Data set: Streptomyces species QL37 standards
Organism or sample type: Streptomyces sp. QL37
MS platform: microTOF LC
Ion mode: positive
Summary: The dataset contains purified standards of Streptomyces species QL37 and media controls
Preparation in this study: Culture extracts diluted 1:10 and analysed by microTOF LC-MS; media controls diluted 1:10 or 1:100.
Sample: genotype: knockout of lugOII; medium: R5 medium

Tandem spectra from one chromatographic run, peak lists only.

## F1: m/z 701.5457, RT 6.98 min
peak 245.1342 5 | peak 457.2943 8 | peak 459.3213 41 | peak 460.3177 17 | peak 697.5004 6 | peak 698.4609 12 | peak 698.9594 25 | peak 699.5110 15 | peak 699.9584 22 | peak 701.5413 100

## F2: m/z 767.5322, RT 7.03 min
peak 497.2775 23 | peak 498.2777 13 | peak 511.2972 9 | peak 525.3094 19 | peak 591.5027 10 | peak 764.8578 20 | peak 765.1918 19 | peak 765.5249 24 | peak 765.8618 13 | peak 767.5353 100

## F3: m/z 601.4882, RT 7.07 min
peak 115.0795 1 | peak 359.2662 14 | peak 360.2682 4 | peak 373.2871 32 | peak 374.2861 5 | peak 375.2802 1 | peak 387.2928 1 | peak 598.5906 1 | peak 599.4788 1 | peak 601.4933 100

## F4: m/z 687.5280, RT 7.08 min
peak 685.4379 100

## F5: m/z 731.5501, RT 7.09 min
peak 490.3398 3 | peak 607.4142 3 | peak 685.4379 25 | peak 686.4404 80 | peak 687.4423 100 | peak 688.4451 31 | peak 689.4480 4 | peak 704.9610 3 | peak 727.9850 4 | peak 731.5527 13

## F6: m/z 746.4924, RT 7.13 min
peak 383.1449 11 | peak 439.2071 27 | peak 440.2050 11 | peak 495.2663 100 | peak 496.2737 41 | peak 551.3306 72 | peak 552.3309 35 | peak 607.3958 31 | peak 608.3985 15 | peak 663.4546 7

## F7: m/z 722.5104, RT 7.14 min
peak 383.1434 4 | peak 439.2024 10 | peak 495.2650 33 | peak 496.2736 10 | peak 551.3293 19 | peak 552.3354 11 | peak 607.3974 11 | peak 608.3979 4 | peak 685.4376 100 | peak 686.4409 27

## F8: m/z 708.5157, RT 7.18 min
peak 383.1483 12 | peak 439.2014 16 | peak 440.2106 10 | peak 495.2660 100 | peak 496.2734 20 | peak 551.3336 78 | peak 552.3287 22 | peak 607.3958 35 | peak 608.4003 26 | peak 663.4550 11

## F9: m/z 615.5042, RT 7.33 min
peak 373.2794 32 | peak 374.2835 8 | peak 375.2816 1 | peak 387.2964 4 | peak 388.3004 1 | peak 615.5049 100

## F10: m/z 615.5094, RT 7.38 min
peak 359.2814 1 | peak 373.2831 39 | peak 374.2909 8 | peak 375.2851 2 | peak 387.2950 5 | peak 388.3044 1 | peak 611.8955 1 | peak 615.5057 100

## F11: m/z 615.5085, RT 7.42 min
peak 373.2833 45 | peak 374.2874 11 | peak 375.2977 2 | peak 615.5080 100

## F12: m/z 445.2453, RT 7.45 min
peak 399.2448 9 | peak 443.3138 20 | peak 445.2448 100

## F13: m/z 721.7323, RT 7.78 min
peak 351.2290 6 | peak 431.2789 8 | peak 445.2580 6 | peak 546.3518 7 | peak 577.8629 7 | peak 707.8656 9 | peak 718.2844 7 | peak 719.3189 10 | peak 719.9674 14 | peak 721.7318 100

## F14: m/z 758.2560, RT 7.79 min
peak 305.8007 3 | peak 489.3044 3 | peak 556.3634 3 | peak 599.4028 3 | peak 621.4236 3 | peak 754.0879 7 | peak 754.4968 4 | peak 754.6944 3 | peak 756.4973 12 | peak 758.2569 100

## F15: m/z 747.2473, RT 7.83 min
peak 732.7359 6 | peak 733.0927 6 | peak 743.8336 7 | peak 744.6972 22 | peak 744.8925 34 | peak 745.1118 24 | peak 745.2987 38 | peak 745.5116 22 | peak 745.6775 14 | peak 747.2560 100

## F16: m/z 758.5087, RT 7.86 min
peak 591.4816 23 | peak 592.4810 11 | peak 745.1000 11 | peak 745.4883 15 | peak 754.3019 12 | peak 754.5086 13 | peak 756.3109 14 | peak 756.4937 27 | peak 757.0078 14 | peak 758.5142 100

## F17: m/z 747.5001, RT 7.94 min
peak 709.3931 8 | peak 743.4929 8 | peak 744.0045 7 | peak 744.6872 38 | peak 744.8584 44 | peak 745.1552 89 | peak 745.5086 71 | peak 745.6495 19 | peak 745.8528 32 | peak 747.4951 100

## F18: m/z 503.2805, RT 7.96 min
peak 457.2627 10 | peak 500.2346 5 | peak 501.2837 12 | peak 503.2832 100

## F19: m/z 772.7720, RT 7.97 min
peak 533.3480 4 | peak 635.9222 3 | peak 745.1061 4 | peak 758.2480 3 | peak 769.2639 5 | peak 770.5266 4 | peak 770.7215 8 | peak 770.9302 15 | peak 771.1180 14 | peak 772.7738 100

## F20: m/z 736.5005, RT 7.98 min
peak 242.2852 5 | peak 417.2577 5 | peak 700.4780 5 | peak 732.9150 5 | peak 733.0921 16 | peak 733.4987 5 | peak 733.7093 6 | peak 734.0266 5 | peak 734.5025 5 | peak 736.4966 100

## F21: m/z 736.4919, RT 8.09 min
peak 392.2572 7 | peak 431.2799 6 | peak 725.4929 6 | peak 732.7081 10 | peak 732.9010 17 | peak 733.0768 8 | peak 733.3176 7 | peak 733.4868 15 | peak 734.4656 7 | peak 736.4927 100

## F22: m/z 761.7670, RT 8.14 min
peak 482.8156 3 | peak 568.8718 3 | peak 605.4114 3 | peak 606.3834 3 | peak 621.4177 3 | peak 679.4594 3 | peak 744.9114 4 | peak 745.3059 3 | peak 758.0117 4 | peak 761.7727 100

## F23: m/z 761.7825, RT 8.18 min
peak 475.3039 5 | peak 482.3234 5 | peak 620.4019 4 | peak 651.4302 3 | peak 670.4677 4 | peak 736.6669 4 | peak 745.2892 7 | peak 745.9157 3 | peak 758.3315 5 | peak 761.7729 100

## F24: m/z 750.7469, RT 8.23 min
peak 304.6854 5 | peak 555.8641 5 | peak 736.0892 9 | peak 736.2828 5 | peak 736.4843 6 | peak 746.9982 5 | peak 747.4961 13 | peak 748.5035 5 | peak 748.6815 9 | peak 750.7525 100

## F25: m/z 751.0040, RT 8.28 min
peak 736.2854 4 | peak 736.4786 6 | peak 747.5031 5 | peak 747.7139 4 | peak 748.0973 3 | peak 748.4881 3 | peak 748.8676 4 | peak 749.0991 3 | peak 749.4796 4 | peak 751.0011 100

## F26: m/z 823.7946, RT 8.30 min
peak 811.9473 5 | peak 820.0413 6 | peak 820.3492 15 | peak 820.5490 20 | peak 820.7515 27 | peak 820.9477 25 | peak 821.1439 22 | peak 821.3525 11 | peak 821.5505 8 | peak 823.7924 100

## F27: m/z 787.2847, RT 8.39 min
peak 774.3158 5 | peak 783.3301 4 | peak 783.5285 14 | peak 783.8876 8 | peak 784.5482 5 | peak 784.8672 7 | peak 785.3700 9 | peak 785.5271 15 | peak 785.7296 31 | peak 787.2821 100

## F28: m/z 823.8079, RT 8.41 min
peak 812.1482 10 | peak 812.3495 10 | peak 819.9603 7 | peak 820.1655 17 | peak 820.3607 20 | peak 820.5614 34 | peak 820.7612 31 | peak 820.9662 21 | peak 821.1589 21 | peak 823.7994 100

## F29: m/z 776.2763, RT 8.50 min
peak 739.4943 5 | peak 765.5318 8 | peak 773.5400 7 | peak 773.7021 10 | peak 773.9229 23 | peak 774.1318 26 | peak 774.3254 19 | peak 774.5247 13 | peak 774.7247 17 | peak 776.2781 100

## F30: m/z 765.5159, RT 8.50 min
peak 751.4955 3 | peak 761.7717 4 | peak 761.9173 6 | peak 762.1234 10 | peak 762.3092 5 | peak 762.5140 7 | peak 762.7139 5 | peak 762.9125 4 | peak 763.1232 4 | peak 765.5189 100

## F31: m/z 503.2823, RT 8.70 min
peak 326.1209 6 | peak 387.8188 4 | peak 437.1743 12 | peak 457.2706 11 | peak 458.2744 9 | peak 501.2655 14 | peak 501.3531 11 | peak 503.2843 100

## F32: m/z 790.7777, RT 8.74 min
peak 727.4955 4 | peak 786.9332 6 | peak 787.1249 4 | peak 787.5339 6 | peak 787.7927 5 | peak 788.1279 10 | peak 788.5273 7 | peak 788.7232 6 | peak 788.9223 5 | peak 790.7745 100

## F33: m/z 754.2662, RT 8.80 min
peak 375.2205 4 | peak 450.8862 3 | peak 459.3081 5 | peak 504.8326 4 | peak 532.3409 5 | peak 621.4159 4 | peak 729.4824 4 | peak 751.4980 7 | peak 752.2913 4 | peak 754.2696 100

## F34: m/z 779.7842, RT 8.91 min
peak 743.4932 4 | peak 765.7358 6 | peak 776.7286 26 | peak 776.9243 43 | peak 777.1299 46 | peak 777.3262 32 | peak 777.5255 17 | peak 777.7211 9 | peak 777.8820 7 | peak 779.7847 100

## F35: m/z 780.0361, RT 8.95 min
peak 768.5164 8 | peak 776.5309 8 | peak 776.7335 14 | peak 776.9311 33 | peak 777.1271 34 | peak 777.3340 29 | peak 777.5239 20 | peak 777.7185 15 | peak 777.9401 8 | peak 780.0405 100

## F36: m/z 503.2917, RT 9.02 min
peak 437.1955 11 | peak 457.2823 14 | peak 458.2803 5 | peak 500.2648 5 | peak 501.2876 22 | peak 503.2885 100

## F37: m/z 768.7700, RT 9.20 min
peak 756.2954 6 | peak 756.7231 8 | peak 765.1169 16 | peak 765.3196 9 | peak 765.5118 18 | peak 765.7097 19 | peak 765.9074 18 | peak 766.1183 9 | peak 766.5041 6 | peak 768.7601 100

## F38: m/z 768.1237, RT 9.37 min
peak 764.7407 24 | peak 764.9182 23 | peak 765.1275 27 | peak 765.3242 43 | peak 765.5206 39 | peak 765.7171 53 | peak 765.9198 46 | peak 766.1224 29 | peak 766.3292 40 | peak 768.1292 100

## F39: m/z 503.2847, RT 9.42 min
peak 206.0396 11 | peak 242.2752 4 | peak 399.2378 8 | peak 437.1956 9 | peak 457.2778 13 | peak 500.2617 5 | peak 501.2855 9 | peak 503.2859 100
